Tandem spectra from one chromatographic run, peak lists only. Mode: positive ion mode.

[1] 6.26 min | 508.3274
89.0598 Th / 3
93.0698 Th / 4
95.0492 Th / 2
105.0702 Th / 3
110.0966 Th / 49
416.3156 Th / 5
434.3272 Th / 11
472.3074 Th / 14
490.3168 Th / 53
508.3276 Th / 100

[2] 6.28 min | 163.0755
79.0546 Th / 17
91.0544 Th / 24
93.0699 Th / 11
105.0337 Th / 8
105.0701 Th / 23
107.0492 Th / 8
107.0857 Th / 100
109.0648 Th / 5
117.0700 Th / 13
119.0857 Th / 4
121.0649 Th / 8
121.1011 Th / 9
135.0806 Th / 44
145.0650 Th / 8
145.1014 Th / 26
163.0756 Th / 39

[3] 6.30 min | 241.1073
107.0856 Th / 26
135.0805 Th / 52
139.0755 Th / 11
147.0805 Th / 5
163.0756 Th / 100
167.0705 Th / 37
181.0862 Th / 5
191.0704 Th / 16
209.0812 Th / 6
223.0969 Th / 12
223.1319 Th / 4

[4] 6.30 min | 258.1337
95.0858 Th / 5
107.0857 Th / 12
121.1013 Th / 4
135.0806 Th / 32
139.0755 Th / 6
163.0757 Th / 100
167.0706 Th / 44
191.0706 Th / 28
205.1232 Th / 6
209.0811 Th / 12
223.0970 Th / 61
223.1311 Th / 11
227.0921 Th / 6
241.1074 Th / 34
241.1434 Th / 8

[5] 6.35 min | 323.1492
105.0700 Th / 18
107.0856 Th / 20
119.0857 Th / 22
121.1013 Th / 22
133.1014 Th / 23
135.0805 Th / 19
145.1015 Th / 23
149.0235 Th / 100
157.1016 Th / 28
159.1171 Th / 24
161.0965 Th / 19
171.1170 Th / 23
175.1122 Th / 21
185.0964 Th / 19
199.1121 Th / 19
203.1072 Th / 25
207.0655 Th / 68
217.1228 Th / 29
231.1381 Th / 24
245.1171 Th / 26
259.1332 Th / 32
259.1692 Th / 23
277.1437 Th / 28
287.1282 Th / 21
287.1644 Th / 30
305.1381 Th / 45
305.1745 Th / 34
323.1476 Th / 57

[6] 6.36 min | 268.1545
147.0805 Th / 5
152.0706 Th / 11
176.1069 Th / 7
190.1226 Th / 21
200.1072 Th / 5
218.1177 Th / 7
233.1176 Th / 5
250.1438 Th / 100
251.1282 Th / 5
268.1538 Th / 27

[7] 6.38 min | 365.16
93.0700 Th / 24
95.0855 Th / 25
107.0858 Th / 29
119.0855 Th / 34
121.1014 Th / 26
133.1013 Th / 29
145.1013 Th / 36
157.1015 Th / 24
171.1170 Th / 27
173.0965 Th / 28
175.1124 Th / 24
185.1328 Th / 24
189.0910 Th / 25
199.1121 Th / 27
213.1286 Th / 29
241.1226 Th / 27
255.1382 Th / 29
259.1335 Th / 33
283.1656 Th / 26
287.1281 Th / 29
301.1437 Th / 41
301.1797 Th / 39
319.1541 Th / 40
329.1380 Th / 36
329.1757 Th / 41
347.1490 Th / 47
347.1858 Th / 54
365.1589 Th / 100

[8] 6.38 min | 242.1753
81.0701 Th / 16
83.0857 Th / 6
91.0543 Th / 6
93.0699 Th / 6
95.0856 Th / 26
97.0648 Th / 7
105.0699 Th / 12
107.0856 Th / 6
109.0648 Th / 5
111.0805 Th / 4
119.0856 Th / 20
121.1012 Th / 9
123.0805 Th / 15
129.0699 Th / 5
133.1012 Th / 17
135.1169 Th / 10
137.1326 Th / 16
147.1169 Th / 10
161.1326 Th / 100
171.1169 Th / 23
179.1431 Th / 61
189.1275 Th / 38
207.1381 Th / 31
224.1645 Th / 6
225.1486 Th / 18

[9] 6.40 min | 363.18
93.0699 Th / 22
95.0857 Th / 22
119.0857 Th / 25
121.1012 Th / 20
145.1010 Th / 18
157.1011 Th / 20
197.1325 Th / 18
211.1130 Th / 23
211.1489 Th / 20
215.1074 Th / 28
229.1220 Th / 19
239.1436 Th / 23
243.1382 Th / 20
247.0575 Th / 28
257.1538 Th / 21
267.1389 Th / 19
271.1335 Th / 23
271.1682 Th / 24
281.1539 Th / 27
285.1490 Th / 22
299.1640 Th / 44
303.1600 Th / 18
317.1388 Th / 22
317.1756 Th / 29
327.1595 Th / 39
345.1325 Th / 23
345.1704 Th / 63
363.1807 Th / 100

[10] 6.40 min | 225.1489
81.0701 Th / 15
93.0700 Th / 12
95.0856 Th / 19
97.0649 Th / 25
99.0441 Th / 10
105.0700 Th / 18
107.0857 Th / 18
109.0649 Th / 100
109.1013 Th / 12
119.0857 Th / 25
121.1013 Th / 19
123.0806 Th / 25
125.0598 Th / 15
133.1013 Th / 15
137.0963 Th / 16
147.0806 Th / 25
147.1170 Th / 22
149.0963 Th / 19
151.0756 Th / 17
161.1329 Th / 18
163.1118 Th / 10
165.0913 Th / 49
179.1068 Th / 16
189.1275 Th / 16
193.0865 Th / 14
207.1021 Th / 11
207.1382 Th / 33
225.1482 Th / 30

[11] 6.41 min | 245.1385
79.0545 Th / 9
81.0702 Th / 12
83.0494 Th / 5
83.0858 Th / 23
93.0702 Th / 8
97.1014 Th / 77
105.0703 Th / 4
107.0857 Th / 26
109.1014 Th / 5
111.0805 Th / 5
121.1011 Th / 5
125.0963 Th / 100
135.0805 Th / 17
143.1068 Th / 5
145.1016 Th / 4
153.0912 Th / 10
157.1010 Th / 8
171.1011 Th / 17
171.1165 Th / 6
185.0962 Th / 5
185.1325 Th / 5
189.1124 Th / 83
199.1117 Th / 5
199.1488 Th / 5
227.1277 Th / 48
245.1374 Th / 67

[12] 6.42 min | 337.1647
105.0700 Th / 19
107.0857 Th / 17
109.0651 Th / 18
119.0856 Th / 20
121.1012 Th / 17
133.1012 Th / 20
135.0806 Th / 19
145.1012 Th / 24
147.1171 Th / 17
157.1014 Th / 27
159.1171 Th / 23
171.1167 Th / 23
185.1324 Th / 18
199.1120 Th / 19
213.1277 Th / 24
217.1227 Th / 18
227.1429 Th / 19
231.1384 Th / 27
245.1538 Th / 21
255.1386 Th / 19
259.1330 Th / 25
273.1488 Th / 40
291.1591 Th / 26
301.1432 Th / 26
301.2053 Th / 23
319.1541 Th / 44
319.1907 Th / 21
337.1697 Th / 100

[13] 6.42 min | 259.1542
79.0545 Th / 10
81.0701 Th / 7
83.0857 Th / 14
93.0701 Th / 9
97.1013 Th / 65
107.0857 Th / 27
109.1013 Th / 5
111.0806 Th / 4
125.0962 Th / 100
135.0806 Th / 20
153.0912 Th / 17
157.1224 Th / 5
171.1021 Th / 12
189.1123 Th / 42
203.1279 Th / 42
259.1541 Th / 48

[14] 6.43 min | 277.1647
79.0545 Th / 7
81.0701 Th / 7
83.0858 Th / 16
93.0699 Th / 9
97.1013 Th / 64
107.0856 Th / 27
109.1011 Th / 4
111.0804 Th / 4
125.0962 Th / 100
131.0855 Th / 4
135.0806 Th / 22
143.0856 Th / 4
145.1015 Th / 5
153.0912 Th / 21
157.1017 Th / 6
157.1221 Th / 9
171.1017 Th / 10
171.1172 Th / 6
189.1123 Th / 32
203.1277 Th / 57
213.1273 Th / 4
217.0864 Th / 6
217.1225 Th / 7
227.1281 Th / 23
231.1378 Th / 9
245.1386 Th / 8
259.1318 Th / 4
259.1538 Th / 42

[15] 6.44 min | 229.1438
81.0702 Th / 12
83.0857 Th / 10
85.0650 Th / 4
91.0545 Th / 7
93.0700 Th / 8
95.0857 Th / 11
97.0650 Th / 5
105.0702 Th / 5
107.0857 Th / 5
109.0650 Th / 6
109.1014 Th / 100
111.0807 Th / 13
119.0857 Th / 15
123.0807 Th / 4
133.1015 Th / 10
137.0600 Th / 9
137.0963 Th / 16
139.0757 Th / 8
151.1121 Th / 6
155.1069 Th / 18
161.0962 Th / 5
165.0917 Th / 7
169.0864 Th / 9
171.1023 Th / 8
173.1176 Th / 30
179.1069 Th / 9
197.1176 Th / 9
229.1439 Th / 46

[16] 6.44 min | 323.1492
95.0857 Th / 31
107.0859 Th / 31
109.0650 Th / 31
119.0859 Th / 33
133.1012 Th / 31
145.1013 Th / 31
149.0235 Th / 71
157.1015 Th / 40
159.1172 Th / 35
161.0962 Th / 31
171.1167 Th / 34
173.0963 Th / 30
189.0909 Th / 28
199.1120 Th / 32
203.1069 Th / 37
207.0655 Th / 62
217.1227 Th / 43
231.1384 Th / 40
245.1174 Th / 49
259.1327 Th / 46
259.1706 Th / 31
263.1280 Th / 29
277.1440 Th / 51
287.1282 Th / 34
287.1641 Th / 48
305.1385 Th / 67
305.1746 Th / 59
323.1476 Th / 100

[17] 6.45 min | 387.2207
79.0543 Th / 3
81.0701 Th / 12
83.0494 Th / 4
85.0647 Th / 3
93.0700 Th / 5
95.0492 Th / 5
95.0855 Th / 6
97.0648 Th / 5
99.0805 Th / 9
103.0576 Th / 4
107.0856 Th / 5
119.0856 Th / 5
121.1012 Th / 5
123.0801 Th / 3
135.0804 Th / 3
137.0962 Th / 4
139.1121 Th / 5
149.0965 Th / 4
159.1169 Th / 4
161.0959 Th / 3
167.1073 Th / 4
175.1118 Th / 3
177.0912 Th / 3
203.1078 Th / 4
327.2038 Th / 4
338.1297 Th / 4
352.1458 Th / 4
387.2229 Th / 100

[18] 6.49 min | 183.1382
79.0544 Th / 5
81.0701 Th / 18
85.0650 Th / 100
91.0544 Th / 11
93.0700 Th / 99
95.0492 Th / 5
95.0856 Th / 13
105.0700 Th / 21
107.0491 Th / 6
107.0856 Th / 20
109.0649 Th / 8
109.1012 Th / 8
113.9638 Th / 7
123.0805 Th / 20
123.1169 Th / 21
125.0962 Th / 66
133.1013 Th / 76
137.0963 Th / 6
151.0756 Th / 7
151.1119 Th / 38
165.0912 Th / 6
165.1276 Th / 10
183.1376 Th / 11

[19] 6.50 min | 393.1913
107.0855 Th / 37
109.0649 Th / 37
119.0856 Th / 33
121.0649 Th / 28
135.0809 Th / 34
145.1009 Th / 37
147.0801 Th / 33
157.1013 Th / 34
171.1170 Th / 37
183.1175 Th / 30
199.1119 Th / 32
213.1274 Th / 32
227.1087 Th / 32
241.1239 Th / 31
255.1382 Th / 30
269.1188 Th / 28
283.1335 Th / 36
301.1803 Th / 28
311.1646 Th / 37
315.1594 Th / 32
329.1394 Th / 30
329.1754 Th / 40
347.1484 Th / 28
347.1861 Th / 30
357.1707 Th / 47
375.1363 Th / 38
375.1852 Th / 54
393.1904 Th / 100

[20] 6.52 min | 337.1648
107.0857 Th / 26
109.0649 Th / 25
119.0856 Th / 31
121.1014 Th / 23
133.1013 Th / 24
145.1015 Th / 31
157.1013 Th / 25
159.1170 Th / 29
161.0964 Th / 30
171.1168 Th / 28
173.0962 Th / 27
175.1118 Th / 28
177.0912 Th / 22
185.1326 Th / 26
187.1121 Th / 23
189.0913 Th / 24
203.1063 Th / 27
213.1272 Th / 29
217.1227 Th / 25
231.1382 Th / 28
245.1539 Th / 35
259.1328 Th / 36
273.1485 Th / 54
291.1588 Th / 42
301.1430 Th / 37
319.1541 Th / 71
319.1910 Th / 29
337.1638 Th / 100

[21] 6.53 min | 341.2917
81.0701 Th / 2
85.0651 Th / 2
93.0700 Th / 2
95.0493 Th / 2
95.0858 Th / 2
97.0651 Th / 2
107.0856 Th / 3
119.0857 Th / 3
145.1011 Th / 2
152.1436 Th / 11
153.1278 Th / 4
161.0962 Th / 2
170.1541 Th / 10
203.1071 Th / 2
212.1761 Th / 8
217.1229 Th / 2
236.2014 Th / 4
245.1175 Th / 2
253.2276 Th / 8
254.2116 Th / 23
263.1267 Th / 2
279.2074 Th / 2
296.2330 Th / 5
306.1409 Th / 2
323.1490 Th / 2
324.1505 Th / 2
324.2651 Th / 4
341.2916 Th / 100

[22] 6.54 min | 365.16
107.0856 Th / 23
109.0649 Th / 23
111.0441 Th / 40
119.0856 Th / 30
121.1012 Th / 22
129.0547 Th / 42
130.0580 Th / 25
133.1010 Th / 25
145.1014 Th / 23
147.0654 Th / 27
157.1015 Th / 29
171.1170 Th / 27
199.1118 Th / 22
201.1122 Th / 29
202.1156 Th / 53
241.1227 Th / 25
255.1380 Th / 25
259.1340 Th / 24
273.1488 Th / 24
287.1281 Th / 25
301.1435 Th / 40
301.1795 Th / 30
319.1542 Th / 28
329.1752 Th / 34
333.1334 Th / 22
347.1491 Th / 44
347.1861 Th / 39
365.1583 Th / 100

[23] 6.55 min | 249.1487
105.0701 Th / 6
107.0857 Th / 6
109.0286 Th / 50
119.0857 Th / 8
131.0858 Th / 5
133.1014 Th / 5
137.0599 Th / 6
143.0856 Th / 4
145.1014 Th / 8
147.0807 Th / 7
149.0965 Th / 6
151.0755 Th / 7
157.1017 Th / 5
161.0963 Th / 10
165.0908 Th / 5
171.1170 Th / 6
175.0757 Th / 12
175.1118 Th / 5
185.1326 Th / 5
189.0911 Th / 13
189.1273 Th / 8
193.0860 Th / 5
203.1070 Th / 6
203.1434 Th / 6
213.1274 Th / 5
231.1024 Th / 5
231.1382 Th / 20
249.1485 Th / 100

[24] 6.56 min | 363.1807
81.0701 Th / 21
93.0701 Th / 22
107.0857 Th / 23
119.0858 Th / 22
123.0806 Th / 19
133.1013 Th / 22
157.1013 Th / 32
159.1169 Th / 21
171.1170 Th / 21
173.0964 Th / 19
197.1329 Th / 25
215.1067 Th / 20
225.1278 Th / 19
229.1227 Th / 22
239.1432 Th / 19
243.1379 Th / 24
257.1539 Th / 24
267.1383 Th / 19
271.1695 Th / 30
281.1539 Th / 22
285.1491 Th / 22
299.1275 Th / 18
299.1644 Th / 41
317.1386 Th / 19
317.1754 Th / 31
327.1595 Th / 33
345.1703 Th / 59
363.1801 Th / 100

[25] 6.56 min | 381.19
93.0699 Th / 30
107.0857 Th / 39
119.0856 Th / 34
123.0804 Th / 28
133.1016 Th / 35
135.0804 Th / 30
145.1011 Th / 27
157.1014 Th / 30
159.1170 Th / 33
161.0963 Th / 30
171.1170 Th / 28
173.0966 Th / 28
187.1120 Th / 33
203.1064 Th / 29
215.1080 Th / 32
243.1024 Th / 28
243.1385 Th / 27
257.1177 Th / 30
257.1536 Th / 28
285.1484 Th / 33
299.1640 Th / 36
303.1595 Th / 28
317.1389 Th / 27
317.1754 Th / 37
345.1703 Th / 44
363.1391 Th / 29
363.1827 Th / 41
381.1892 Th / 100

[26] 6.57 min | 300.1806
99.0442 Th / 12
107.0856 Th / 9
111.0806 Th / 5
113.0598 Th / 7
123.0805 Th / 6
125.0963 Th / 6
153.0912 Th / 4
155.1069 Th / 4
163.1114 Th / 4
181.0862 Th / 19
181.1223 Th / 9
205.1223 Th / 7
207.1018 Th / 10
219.1386 Th / 6
223.1332 Th / 36
225.1124 Th / 21
247.1330 Th / 8
265.1436 Th / 40
283.1539 Th / 100

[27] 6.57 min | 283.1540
93.0700 Th / 7
95.0856 Th / 6
107.0857 Th / 14
109.0649 Th / 6
111.0806 Th / 9
113.0599 Th / 8
119.0857 Th / 7
121.1014 Th / 8
123.0805 Th / 8
125.0963 Th / 100
133.1013 Th / 7
139.0754 Th / 12
145.1014 Th / 8
149.0963 Th / 7
163.0758 Th / 6
163.1118 Th / 8
177.0912 Th / 7
181.0863 Th / 13
181.1220 Th / 7
187.1121 Th / 6
191.1067 Th / 8
205.0863 Th / 7
205.1226 Th / 12
219.1377 Th / 7
223.1330 Th / 18
247.1337 Th / 8
265.1439 Th / 15
283.1541 Th / 10

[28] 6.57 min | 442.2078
83.0494 Th / 36
87.0441 Th / 33
99.0442 Th / 45
107.0855 Th / 34
113.0234 Th / 43
127.0391 Th / 47
145.1012 Th / 36
155.0342 Th / 34
187.0603 Th / 41
241.1246 Th / 36
287.1280 Th / 40
301.1436 Th / 54
329.1383 Th / 57
333.1333 Th / 35
343.1545 Th / 49
347.1492 Th / 67
361.1646 Th / 67
361.2030 Th / 39
365.1591 Th / 40
371.1908 Th / 37
375.1447 Th / 71
379.1760 Th / 46
389.1537 Th / 71
389.2028 Th / 61
393.1542 Th / 64
407.1646 Th / 100
407.2096 Th / 49
425.1818 Th / 41

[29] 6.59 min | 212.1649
79.0545 Th / 8
81.0701 Th / 28
83.0857 Th / 33
85.0650 Th / 4
86.0602 Th / 5
93.0700 Th / 26
95.0856 Th / 12
96.0809 Th / 4
97.0649 Th / 13
97.1013 Th / 5
100.0758 Th / 9
107.0856 Th / 21
109.1013 Th / 8
110.0966 Th / 5
111.0806 Th / 13
114.0915 Th / 8
121.1013 Th / 15
128.1071 Th / 4
133.1013 Th / 4
135.1169 Th / 6
149.1327 Th / 63
159.1171 Th / 11
166.1593 Th / 86
167.1432 Th / 20
177.1275 Th / 6
184.1699 Th / 13
194.1540 Th / 10
212.1646 Th / 100

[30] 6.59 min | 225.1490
109.1014 Th / 6
119.0857 Th / 5
121.1013 Th / 100
149.0963 Th / 8
161.1328 Th / 13
179.1432 Th / 9
207.1383 Th / 34
225.1486 Th / 18

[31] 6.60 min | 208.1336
84.9599 Th / 59
100.0758 Th / 9
102.9704 Th / 11
120.9811 Th / 4
125.9864 Th / 12
135.0442 Th / 73
143.9971 Th / 19
208.1335 Th / 100

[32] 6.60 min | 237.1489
81.0701 Th / 2
93.0700 Th / 3
99.0442 Th / 3
105.0699 Th / 2
107.0856 Th / 3
109.0649 Th / 4
119.0856 Th / 3
121.0649 Th / 4
121.1012 Th / 2
131.0857 Th / 4
133.1013 Th / 3
135.0805 Th / 5
135.1171 Th / 2
137.0599 Th / 5
139.0755 Th / 3
144.0934 Th / 2
151.0755 Th / 2
159.1171 Th / 24
161.0963 Th / 3
163.0755 Th / 9
173.1329 Th / 3
177.0913 Th / 3
177.1273 Th / 8
181.0861 Th / 14
191.1431 Th / 2
201.1274 Th / 2
219.1382 Th / 9
237.1487 Th / 100

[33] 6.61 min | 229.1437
81.0701 Th / 7
83.0857 Th / 5
91.0543 Th / 4
95.0856 Th / 6
103.0390 Th / 5
109.1013 Th / 100
111.0805 Th / 4
119.0856 Th / 8
137.0962 Th / 6
155.1067 Th / 17
173.1174 Th / 26
229.1436 Th / 45

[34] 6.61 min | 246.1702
91.0543 Th / 5
95.0856 Th / 5
109.1013 Th / 33
111.1170 Th / 4
119.0857 Th / 8
136.1122 Th / 5
137.0963 Th / 11
154.1228 Th / 100
172.1334 Th / 10
228.1597 Th / 27
229.1437 Th / 16
246.1702 Th / 49

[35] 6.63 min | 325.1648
81.0702 Th / 31
93.0701 Th / 24
107.0857 Th / 24
109.0650 Th / 37
119.0858 Th / 26
121.0649 Th / 24
127.0755 Th / 100
133.1014 Th / 24
139.0754 Th / 30
141.0913 Th / 22
149.0601 Th / 28
149.0963 Th / 29
173.0964 Th / 23
177.0914 Th / 31
187.1121 Th / 32
201.1276 Th / 26
205.1226 Th / 29
215.1071 Th / 24
219.1381 Th / 23
229.1229 Th / 29
233.1174 Th / 64
247.1332 Th / 49
261.1489 Th / 36
275.1280 Th / 42
279.1594 Th / 23
289.1432 Th / 28
307.1540 Th / 51
325.1637 Th / 45

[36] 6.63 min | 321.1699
105.0700 Th / 17
107.0857 Th / 18
109.0650 Th / 17
119.0857 Th / 21
133.1015 Th / 27
143.0857 Th / 43
145.1013 Th / 21
157.1015 Th / 22
159.0807 Th / 21
159.1171 Th / 19
161.0964 Th / 61
171.1169 Th / 25
173.0963 Th / 18
173.1327 Th / 19
187.1118 Th / 21
197.1326 Th / 16
201.0919 Th / 18
215.1072 Th / 22
215.1428 Th / 18
229.1228 Th / 19
229.1586 Th / 16
243.1385 Th / 26
257.1541 Th / 44
261.1475 Th / 19
275.1643 Th / 27
285.1489 Th / 26
303.1593 Th / 63
321.1693 Th / 100

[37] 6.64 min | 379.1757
81.0703 Th / 19
95.0856 Th / 15
107.0858 Th / 21
119.0857 Th / 16
121.1013 Th / 16
123.0807 Th / 15
135.0805 Th / 15
145.1012 Th / 19
157.1016 Th / 18
171.1171 Th / 19
173.0964 Th / 15
175.1108 Th / 15
213.1278 Th / 16
227.1079 Th / 14
227.1434 Th / 14
241.1229 Th / 20
255.1389 Th / 17
269.1538 Th / 20
273.1493 Th / 17
283.1335 Th / 17
287.1641 Th / 19
297.1490 Th / 15
301.1434 Th / 21
315.1592 Th / 25
333.1700 Th / 22
343.1543 Th / 24
361.1657 Th / 38
379.1742 Th / 100

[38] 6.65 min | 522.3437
81.0704 Th / 3
93.0701 Th / 6
95.0494 Th / 3
95.0857 Th / 2
105.0702 Th / 3
107.0858 Th / 3
109.0650 Th / 5
110.0966 Th / 54
119.0860 Th / 3
133.1015 Th / 3
135.0808 Th / 3
289.2173 Th / 3
430.3336 Th / 4
441.1892 Th / 3
448.3426 Th / 8
469.1831 Th / 2
486.3221 Th / 13
504.3326 Th / 43
522.3438 Th / 100

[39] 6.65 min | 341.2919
93.0700 Th / 1
97.0649 Th / 1
102.0915 Th / 2
107.0856 Th / 1
110.0965 Th / 1
111.0805 Th / 1
152.1437 Th / 12
153.1276 Th / 5
170.1542 Th / 12
184.1701 Th / 1
195.1501 Th / 1
198.1603 Th / 1
212.1762 Th / 7
236.2012 Th / 4
253.2278 Th / 9
254.2117 Th / 26
279.2068 Th / 3
296.2333 Th / 5
324.2650 Th / 4
341.2919 Th / 100

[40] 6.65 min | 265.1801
93.0700 Th / 8
95.0856 Th / 6
105.0700 Th / 5
107.0857 Th / 14
119.0857 Th / 8
121.0649 Th / 5
121.1013 Th / 9
131.0857 Th / 8
135.0806 Th / 8
135.1169 Th / 8
145.1014 Th / 17
147.1170 Th / 6
149.0963 Th / 21
159.1171 Th / 13
161.0963 Th / 5
163.1120 Th / 22
187.1120 Th / 6
191.1069 Th / 10
193.1226 Th / 7
201.1640 Th / 8
205.1226 Th / 6
205.1591 Th / 8
209.1176 Th / 15
219.1748 Th / 21
229.1589 Th / 7
247.1332 Th / 6
247.1696 Th / 23
265.1801 Th / 100

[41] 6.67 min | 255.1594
79.0545 Th / 35
81.0702 Th / 20
83.0494 Th / 13
85.0650 Th / 10
91.0544 Th / 15
93.0701 Th / 54
95.0857 Th / 17
97.0650 Th / 20
97.1014 Th / 16
107.0857 Th / 56
109.1014 Th / 14
117.0699 Th / 10
119.0858 Th / 15
121.1013 Th / 19
135.0806 Th / 20
135.1170 Th / 100
137.0962 Th / 11
145.1014 Th / 20
149.0966 Th / 12
163.0760 Th / 15
163.1119 Th / 19
177.0915 Th / 18
181.0868 Th / 15
181.1225 Th / 23
195.1017 Th / 16
223.0972 Th / 15
237.1481 Th / 13
255.1594 Th / 41

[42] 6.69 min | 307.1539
81.0701 Th / 32
83.0494 Th / 98
95.0856 Th / 33
99.0442 Th / 41
105.0700 Th / 29
107.0856 Th / 45
109.0649 Th / 45
109.1013 Th / 29
119.0858 Th / 31
125.0962 Th / 44
131.0856 Th / 30
133.1014 Th / 29
145.1012 Th / 61
149.0962 Th / 31
151.0756 Th / 55
151.1120 Th / 100
159.1170 Th / 30
173.0964 Th / 30
187.1119 Th / 50
201.1277 Th / 31
229.1226 Th / 31
243.1380 Th / 31
247.1325 Th / 28
261.1487 Th / 37
271.1696 Th / 32
289.1436 Th / 36
289.1800 Th / 43
307.1534 Th / 87

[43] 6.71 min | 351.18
81.0701 Th / 29
107.0856 Th / 38
119.0855 Th / 29
121.1015 Th / 29
131.0856 Th / 26
133.1013 Th / 31
145.1015 Th / 36
157.1014 Th / 38
159.1172 Th / 31
161.0964 Th / 29
171.1171 Th / 36
185.1324 Th / 26
199.1115 Th / 26
213.1275 Th / 30
217.1228 Th / 29
227.1074 Th / 29
227.1437 Th / 29
231.1378 Th / 33
245.1171 Th / 31
269.1540 Th / 29
273.1144 Th / 25
273.1470 Th / 30
287.1644 Th / 58
305.1386 Th / 26
305.1746 Th / 36
315.1589 Th / 47
333.1700 Th / 66
351.1800 Th / 100

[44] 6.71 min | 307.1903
83.0494 Th / 100
99.0441 Th / 54
105.0700 Th / 36
107.0857 Th / 60
109.0649 Th / 59
119.0857 Th / 44
123.0804 Th / 34
125.0963 Th / 38
133.1014 Th / 36
145.1015 Th / 68
149.0964 Th / 41
151.0756 Th / 65
151.1119 Th / 79
159.1171 Th / 48
173.0962 Th / 41
185.1327 Th / 35
187.1122 Th / 60
201.0913 Th / 38
215.1071 Th / 38
229.1223 Th / 43
233.1174 Th / 40
243.1376 Th / 36
261.1490 Th / 47
271.1336 Th / 37
271.1696 Th / 47
289.1442 Th / 53
289.1804 Th / 53
307.1901 Th / 76

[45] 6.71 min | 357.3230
81.0702 Th / 12
83.0492 Th / 10
93.0700 Th / 13
95.0856 Th / 14
97.0648 Th / 9
107.0857 Th / 12
109.1012 Th / 9
111.0805 Th / 8
119.0856 Th / 14
121.1016 Th / 11
123.0804 Th / 9
131.0858 Th / 9
133.1011 Th / 9
135.0808 Th / 14
145.1013 Th / 11
154.1590 Th / 21
159.0806 Th / 10
173.0966 Th / 9
175.1115 Th / 9
187.1121 Th / 9
215.1072 Th / 11
219.1017 Th / 14
247.0959 Th / 12
270.2425 Th / 22
295.2386 Th / 13
322.1735 Th / 11
340.1847 Th / 9
357.3231 Th / 100

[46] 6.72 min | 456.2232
93.0702 Th / 43
95.0492 Th / 36
105.0701 Th / 36
107.0857 Th / 46
133.1014 Th / 38
173.0966 Th / 37
177.0913 Th / 37
241.1229 Th / 33
255.1386 Th / 33
297.1487 Th / 33
315.1599 Th / 33
329.1385 Th / 47
343.1552 Th / 60
347.1494 Th / 33
357.1698 Th / 47
361.1650 Th / 77
375.1418 Th / 34
375.1815 Th / 78
379.1759 Th / 35
385.1606 Th / 42
389.1624 Th / 52
393.1926 Th / 40
403.1717 Th / 66
407.1740 Th / 44
421.1879 Th / 100
439.1970 Th / 37
447.3481 Th / 38
456.2196 Th / 34

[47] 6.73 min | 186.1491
81.0701 Th / 100
83.0857 Th / 5
85.0650 Th / 32
91.0543 Th / 12
105.0700 Th / 4
107.0856 Th / 7
109.1013 Th / 14
123.1169 Th / 37
133.1013 Th / 33
151.1119 Th / 21
169.1224 Th / 14
186.1491 Th / 6

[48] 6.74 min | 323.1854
79.0545 Th / 32
81.0700 Th / 34
93.0700 Th / 32
97.0649 Th / 29
107.0856 Th / 35
109.0650 Th / 29
119.0858 Th / 26
121.1014 Th / 29
135.0807 Th / 25
145.1011 Th / 27
151.1120 Th / 63
157.1012 Th / 32
159.1168 Th / 32
171.1169 Th / 31
189.0910 Th / 26
197.0809 Th / 30
199.1118 Th / 29
203.1070 Th / 28
217.1229 Th / 34
231.1379 Th / 33
245.1172 Th / 36
259.1333 Th / 36
259.1689 Th / 27
277.1438 Th / 26
287.1644 Th / 46
305.1383 Th / 45
305.1746 Th / 47
323.1841 Th / 100

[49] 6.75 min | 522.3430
81.0702 Th / 4
89.0598 Th / 3
91.0546 Th / 4
93.0700 Th / 5
95.0493 Th / 3
105.0702 Th / 3
107.0859 Th / 4
109.0652 Th / 5
110.0966 Th / 49
119.0857 Th / 3
137.0599 Th / 3
145.1016 Th / 4
151.0764 Th / 3
416.3158 Th / 5
434.3274 Th / 22
441.1882 Th / 3
486.3236 Th / 5
504.3334 Th / 24
522.3441 Th / 100

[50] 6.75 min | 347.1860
105.0700 Th / 24
119.0855 Th / 25
133.1013 Th / 27
135.0806 Th / 26
147.0806 Th / 25
149.0962 Th / 26
171.1171 Th / 28
173.0965 Th / 34
173.1326 Th / 40
185.0961 Th / 24
185.1328 Th / 31
187.1117 Th / 28
199.1119 Th / 31
201.1277 Th / 52
213.1278 Th / 27
227.1075 Th / 28
229.1226 Th / 45
241.1226 Th / 30
241.1587 Th / 31
255.1388 Th / 23
269.1539 Th / 44
283.1693 Th / 52
287.1644 Th / 36
301.1798 Th / 30
311.1640 Th / 39
329.1385 Th / 25
329.1749 Th / 76
347.1859 Th / 100

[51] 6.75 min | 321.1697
95.0857 Th / 18
107.0855 Th / 18
109.0650 Th / 19
119.0855 Th / 24
131.0858 Th / 19
133.1014 Th / 23
135.0805 Th / 16
145.1012 Th / 23
157.1013 Th / 23
159.1170 Th / 20
161.0961 Th / 17
171.1168 Th / 17
173.0965 Th / 24
173.1327 Th / 22
203.1071 Th / 17
215.1073 Th / 20
215.1435 Th / 22
229.1232 Th / 20
243.1009 Th / 17
243.1382 Th / 23
257.1540 Th / 34
261.1494 Th / 21
275.1282 Th / 16
275.1643 Th / 31
285.1490 Th / 26
303.1227 Th / 19
303.1592 Th / 54
321.1696 Th / 100

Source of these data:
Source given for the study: environmental samples
Acquired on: Q Exactive
Preparation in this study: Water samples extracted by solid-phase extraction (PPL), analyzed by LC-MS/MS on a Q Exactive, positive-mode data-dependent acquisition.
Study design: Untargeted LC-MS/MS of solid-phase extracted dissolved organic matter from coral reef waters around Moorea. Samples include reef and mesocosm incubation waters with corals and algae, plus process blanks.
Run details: material: reef seawater dissolved organic matter (PPL extract); extract: solid-phase extraction (PPL); setting: coral reef, Moorea
Project: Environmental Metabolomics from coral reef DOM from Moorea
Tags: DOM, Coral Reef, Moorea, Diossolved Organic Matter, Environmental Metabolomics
